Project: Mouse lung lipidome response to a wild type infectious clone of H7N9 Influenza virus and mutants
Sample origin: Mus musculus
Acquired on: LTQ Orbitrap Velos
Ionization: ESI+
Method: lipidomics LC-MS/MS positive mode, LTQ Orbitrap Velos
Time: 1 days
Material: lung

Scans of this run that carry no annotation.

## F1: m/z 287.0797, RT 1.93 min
177.067  999, 205.047  101, 227.079  72, 97.005  46

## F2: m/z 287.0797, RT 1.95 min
177.107  999, 227.096  247, 270.276  216, 269.123  190, 205.093  165, 225.026  96, 243.107  85, 245.238  52, 213.154  45, 255.279  35, 228.091  34, 246.041  34, 244.059  33

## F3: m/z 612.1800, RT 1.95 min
357.065  999, 355.067  562, 356.068  388, 221.083  297, 287.006  285, 285.008  226, 149.044  180, 402.979  154, 299.060  131, 301.059  122, 417.030  117, 223.079  113, 420.992  110, 281.051  106, 239.094  103, 283.047  93, 222.084  91, 286.007  69, 282.053  66, 167.054  55, 241.090  54, 300.059  51, 151.040  50, 240.093  47, 513.761  36, 477.754  36, 225.042  35, 573.690  35

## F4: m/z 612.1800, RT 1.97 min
357.085  999, 355.093  432, 356.126  383, 579.243  85, 594.505  53, 373.189  52, 223.093  47, 427.347  44, 283.088  41, 281.153  40, 595.350  33, 491.158  30, 221.105  30

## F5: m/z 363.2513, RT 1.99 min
247.056  999, 99.077  378, 265.136  269, 148.947  208, 344.716  163, 303.101  94, 205.011  48, 291.201  47, 327.212  37

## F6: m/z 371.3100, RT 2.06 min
195.035  999, 116.968  150, 129.054  120, 329.006  105, 111.043  98, 310.996  75, 268.949  59, 353.041  47, 101.059  47, 196.039  44, 159.015  33

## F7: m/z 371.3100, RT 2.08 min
259.127  999, 355.077  296, 241.196  274, 129.058  270, 147.054  225, 329.028  210, 353.079  108, 194.988  63, 111.041  56, 329.984  41, 311.111  37, 326.872  36, 268.337  33, 335.030  31

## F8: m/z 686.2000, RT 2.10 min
431.078  999, 429.155  465, 430.180  384, 343.094  170, 357.196  147, 341.080  99, 355.116  84, 668.591  80, 342.049  74, 356.173  73, 371.193  64, 669.356  63, 221.060  56, 373.071  48, 667.689  45, 625.571  42, 623.454  37, 599.582  32

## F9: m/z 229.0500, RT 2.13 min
229.047  999, 159.005  185, 197.032  83, 185.045  73, 187.037  68, 169.026  60, 140.995  51, 115.963  37, 154.003  29, 144.018  15, 212.069  15, 185.024  11, 170.036  11, 160.037  9, 96.857  9, 188.068  8, 155.050  6, 140.147  6, 186.055  6

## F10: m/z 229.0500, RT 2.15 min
212.070  999, 211.220  548, 188.074  495, 156.935  488, 169.064  320, 185.076  175, 201.227  138, 183.103  136, 184.186  103, 155.068  97, 220.212  81, 197.111  80, 165.143  61, 112.999  57, 89.127  55, 85.086  40, 193.047  39, 117.133  37, 137.091  37, 151.165  37, 145.099  35, 158.074  34, 175.140  32

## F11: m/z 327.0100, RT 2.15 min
98.984  999, 174.991  135, 240.987  56, 233.034  47, 153.069  32

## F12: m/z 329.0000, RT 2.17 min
98.984  999, 174.991  256, 176.988  120, 268.262  73, 195.035  34

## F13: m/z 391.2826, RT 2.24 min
148.974  999, 279.105  927, 113.079  339, 260.999  230, 166.961  221, 71.069  146

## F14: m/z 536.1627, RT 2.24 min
299.060  999, 281.050  705, 149.044  540, 415.035  447, 344.975  220, 359.027  143, 221.083  114, 341.016  113, 167.055  113, 223.062  100, 326.964  54, 239.094  49, 225.042  40, 147.064  34

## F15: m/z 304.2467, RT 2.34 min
287.156  999, 286.081  720, 233.158  548, 241.239  389, 263.980  172, 263.068  170, 302.134  155, 268.103  147, 244.023  140, 259.089  139, 245.159  126, 268.736  108, 167.152  106, 260.060  102, 261.058  71, 280.885  60, 215.060  53, 166.063  51, 159.009  48, 223.229  46, 228.108  45, 141.140  43, 223.865  41, 133.942  40, 214.200  39, 123.007  38, 211.145  38, 274.172  38

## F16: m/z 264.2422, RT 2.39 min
193.178  999, 246.187  581, 191.183  408, 247.096  230, 218.887  193, 219.875  132, 208.133  116, 204.167  110, 222.925  107, 233.153  84, 221.040  80, 194.195  69, 235.138  69, 231.863  63, 150.028  58, 215.891  58, 236.199  56, 229.210  42, 180.087  39, 205.963  36, 162.113  34, 190.026  32, 223.888  30

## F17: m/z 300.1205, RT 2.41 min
229.018  999, 282.083  547, 283.106  359, 240.038  310, 255.091  267, 258.999  169, 298.115  134, 254.215  120, 256.965  111, 271.210  92, 202.977  77, 255.904  74, 258.056  61, 228.187  54, 213.031  53, 237.242  50, 265.180  46, 249.959  43, 270.109  38, 195.177  36, 264.151  32

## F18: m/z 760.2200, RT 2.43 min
281.055  999, 505.194  851, 431.190  754, 503.251  723, 282.034  611, 504.139  579, 742.294  376, 430.105  353, 575.609  348, 283.099  277, 429.071  239, 417.005  192, 742.959  179, 343.147  175, 357.125  152, 184.095  124, 342.055  95, 657.360  74, 416.250  74, 727.242  73, 356.202  69, 341.076  60, 461.433  60, 414.344  57, 445.180  57, 743.649  56, 672.357  55, 605.557  53

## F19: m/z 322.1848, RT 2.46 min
277.064  999, 277.938  282, 305.212  165, 279.135  81, 304.213  75, 286.138  65, 261.967  50, 215.121  40, 203.191  34, 168.033  32

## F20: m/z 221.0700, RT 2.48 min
203.229  999, 179.139  787, 161.101  476, 180.034  314, 162.092  193, 176.043  190, 136.934  168, 193.113  140, 185.168  102, 165.120  101, 204.046  76, 163.109  72, 192.077  65, 191.109  59, 119.150  59, 188.929  59, 123.063  49, 180.784  33, 151.128  32

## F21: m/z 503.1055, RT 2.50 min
281.032  999, 457.467  810, 443.434  401, 440.293  394, 485.371  284, 382.201  259, 486.285  211, 422.367  209, 341.115  199, 415.096  174, 459.554  166, 353.161  160, 430.377  155, 473.449  145, 444.070  130, 439.066  129, 405.898  128, 404.853  126, 475.995  112, 441.120  112, 421.150  106, 431.967  101, 374.046  99, 418.812  95, 400.379  94, 442.250  94, 317.969  91, 321.898  89

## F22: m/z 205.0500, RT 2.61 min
163.947  999, 145.060  202, 188.029  176, 161.057  165, 187.063  156, 123.058  126, 163.018  119, 185.132  115, 177.074  103, 148.979  78, 108.143  47, 182.009  47, 159.039  46, 122.106  35, 174.966  35

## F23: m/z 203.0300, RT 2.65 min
161.975  999, 142.154  384, 143.046  110, 159.031  106, 161.115  71, 157.197  61, 129.097  58, 175.211  56, 171.111  50, 147.060  36, 150.193  34

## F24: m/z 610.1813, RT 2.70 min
355.068  999, 285.008  300, 221.083  259, 299.060  194, 149.044  152, 281.049  147, 239.094  122, 400.983  103, 415.035  89, 418.992  62, 425.323  42, 344.975  42, 266.998  35, 167.054  35, 509.209  32

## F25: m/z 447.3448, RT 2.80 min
391.143  999, 311.177  200, 430.259  141, 289.171  99, 431.188  99, 429.261  94, 141.018  93, 307.226  49, 415.199  41, 402.191  33

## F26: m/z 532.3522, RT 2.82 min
375.170  999, 431.233  771, 487.295  281, 532.352  46, 319.108  42

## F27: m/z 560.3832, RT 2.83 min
487.345  999, 431.262  149, 542.345  139, 515.460  136, 543.364  107, 528.254  65, 497.196  64, 548.677  62, 417.445  61, 433.127  30, 466.398  30

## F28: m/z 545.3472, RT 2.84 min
527.446  999, 500.275  609, 528.415  593, 482.308  450, 503.385  282, 464.412  214, 486.208  197, 480.879  194, 339.164  180, 392.195  163, 509.213  160, 420.497  151, 304.360  137, 369.279  125, 447.449  124, 407.220  120, 239.173  112, 149.032  109, 526.368  106, 236.124  101, 249.216  97, 513.130  88, 463.360  85, 495.058  80, 518.110  78, 469.285  72, 271.238  66, 441.438  65

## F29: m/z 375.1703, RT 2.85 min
319.108  999, 375.170  527, 263.045  506

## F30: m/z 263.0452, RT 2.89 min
245.172  999, 235.152  168, 145.148  156, 205.057  99, 227.184  77, 109.042  71, 147.185  63, 185.051  58, 135.181  56, 123.054  56, 152.140  55, 222.197  52, 151.118  40, 112.089  37, 177.003  36, 219.235  32, 149.172  31

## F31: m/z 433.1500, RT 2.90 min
377.084  999, 321.001  268, 279.090  248, 335.168  199, 376.200  170, 244.947  97, 222.990  96, 215.074  68, 159.117  33, 271.234  33, 415.258  32

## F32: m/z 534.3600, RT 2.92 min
433.239  999, 377.176  892, 376.173  730, 489.302  430, 432.235  424, 375.165  169, 534.354  64, 431.231  64, 320.109  52, 165.030  40, 151.102  33, 120.919  33, 458.814  32, 284.964  31

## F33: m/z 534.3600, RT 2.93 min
489.320  999, 488.360  472, 433.263  181, 432.246  139, 487.540  50

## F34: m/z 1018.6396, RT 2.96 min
1000.629  999, 829.606  345, 959.617  316, 569.321  262, 422.947  249, 815.544  229, 866.376  228, 484.364  224, 204.183  213, 420.496  210, 363.349  207, 865.527  200, 532.094  198, 964.888  193, 918.543  188, 533.424  172, 535.357  170, 696.974  170, 962.494  160, 594.217  153, 656.690  145, 682.521  145, 406.206  139, 1001.600  136, 963.638  133, 534.447  130, 887.252  128, 264.072  126

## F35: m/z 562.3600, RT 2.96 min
375.171  999, 431.233  600, 487.296  125, 104.938  74, 93.940  66, 266.161  64, 450.537  60, 139.068  58, 90.919  57, 319.110  56, 503.246  50

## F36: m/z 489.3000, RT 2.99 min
377.176  999, 376.173  649, 433.239  284, 375.169  150, 320.110  110, 321.114  93, 432.235  90

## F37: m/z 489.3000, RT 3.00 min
433.255  999, 432.262  305, 377.180  117, 376.176  75

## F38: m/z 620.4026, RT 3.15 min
602.401  999, 603.411  969, 575.319  229, 557.464  127, 539.449  105, 611.798  103, 585.522  95, 562.442  82, 490.455  78, 584.616  69, 567.452  67, 564.306  66, 487.351  63, 321.246  62, 510.572  62, 474.496  58, 431.293  57, 521.562  54, 522.499  53, 576.395  53, 489.743  51, 184.121  50, 491.453  50, 382.285  49, 209.180  48, 503.265  46, 360.308  43, 561.432  42

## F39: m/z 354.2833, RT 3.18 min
103.074  999, 175.070  720, 337.213  330, 336.343  120

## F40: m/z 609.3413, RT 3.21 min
487.318  999, 592.444  186, 591.597  148, 431.314  100, 355.185  67, 488.298  31, 590.615  31

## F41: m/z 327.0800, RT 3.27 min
250.956  999, 133.042  211, 309.218  166, 177.050  117, 174.971  108, 221.134  66, 89.032  65, 239.098  49, 283.131  47, 267.163  38

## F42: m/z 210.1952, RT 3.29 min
165.129  999, 139.055  253, 168.068  150, 192.211  146, 182.030  113, 167.111  98, 178.131  51, 193.200  46

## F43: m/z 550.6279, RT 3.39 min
534.001  999, 491.267  819, 533.239  760, 469.051  750, 532.323  385, 387.058  317, 221.107  276, 479.323  245, 518.305  215, 443.250  200, 347.184  198, 468.133  196, 490.327  181, 369.254  171, 505.410  153, 507.306  143, 506.518  141, 402.937  137, 295.155  133, 379.069  122, 453.137  116, 477.238  113, 303.131  104, 524.813  103, 184.138  102, 249.201  98, 508.240  93, 467.266  88

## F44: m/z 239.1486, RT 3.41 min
133.011  999, 221.080  744, 177.080  411, 203.143  216, 197.012  138, 163.112  125, 179.018  113, 193.147  97, 151.044  95, 211.161  87, 198.891  68, 111.132  67, 109.047  64, 207.104  63, 160.892  62, 105.037  62, 137.183  60, 180.932  59, 167.199  57, 197.874  55, 222.142  48, 175.059  42, 144.992  41, 212.074  40, 207.900  40, 157.102  39, 127.089  39, 153.095  38

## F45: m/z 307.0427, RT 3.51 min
174.944  999, 264.000  415, 246.960  260, 289.243  233, 262.918  84, 290.028  71, 275.085  57, 266.044  54, 225.032  39, 276.952  32

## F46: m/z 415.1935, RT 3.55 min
269.254  999, 355.115  977, 397.175  881, 383.221  869, 327.055  562, 398.070  540, 406.375  506, 370.056  469, 356.011  398, 292.972  394, 370.950  372, 133.152  367, 354.378  356, 257.180  281, 332.992  280, 387.479  231, 357.048  229, 352.400  219, 399.052  192, 89.082  179, 317.142  173, 271.866  151, 163.194  146, 340.300  142, 359.178  138, 369.094  137, 303.318  127, 394.878  125

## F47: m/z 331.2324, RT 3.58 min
185.084  999, 199.076  197, 256.149  123, 187.091  96

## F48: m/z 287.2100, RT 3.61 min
287.207  999, 255.180  149, 155.117  100, 177.067  53, 116.070  13, 205.047  9, 172.144  7, 270.180  5

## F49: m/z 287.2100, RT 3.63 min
255.163  999, 177.018  175, 155.083  122, 227.010  107, 270.186  92, 269.163  83, 204.999  47, 255.961  45, 243.039  44

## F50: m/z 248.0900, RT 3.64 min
248.089  999, 205.027  668, 203.011  117, 188.048  94, 204.035  73, 160.017  71, 202.020  30, 171.042  27, 203.031  26, 169.026  25, 206.079  20

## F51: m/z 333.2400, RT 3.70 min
186.126  999, 185.115  817, 187.102  451, 257.203  241, 200.102  108, 258.243  94, 188.059  68, 201.104  61, 199.109  52, 256.195  49
